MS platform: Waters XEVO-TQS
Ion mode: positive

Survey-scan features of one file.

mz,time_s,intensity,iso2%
358.313,909,2.5e6,-
118.421,909,2.2e6,-
139.863,909,2.0e6,-
138.839,909,1.7e6,-
139.671,909,1.7e6,-
374.122,909,1.5e6,-
240.031,912,5.2e6,-
240.351,912,4.8e6,-
361.961,912,4.8e6,-
180.890,912,4.7e6,-
240.159,912,4.7e6,-
362.409,912,4.6e6,-
239.775,912,4.1e6,-
240.095,912,4.1e6,-
239.903,912,4.1e6,-
267.425,912,3.3e6,-
268.129,912,3.2e6,-
306.213,912,2.9e6,-
326.438,912,2.5e6,-
139.991,912,2.1e6,-
250.976,912,2.1e6,-
337.831,912,2.0e6,-
140.055,912,2.0e6,-
421.998,912,1.9e6,-
326.374,912,1.8e6,-
139.735,912,1.8e6,-
326.118,912,1.8e6,-
373.994,912,1.7e6,-
374.186,912,1.7e6,-
278.818,912,1.6e6,-
358.249,912,1.6e6,-
181.339,912,1.5e6,-
139.607,912,1.5e6,-
362.025,915,5.5e6,-
362.089,915,5.3e6,-
362.217,915,5.3e6,-
117.589,915,5.2e6,-
362.345,915,5.1e6,-
361.897,915,4.5e6,-
361.705,915,4.3e6,-
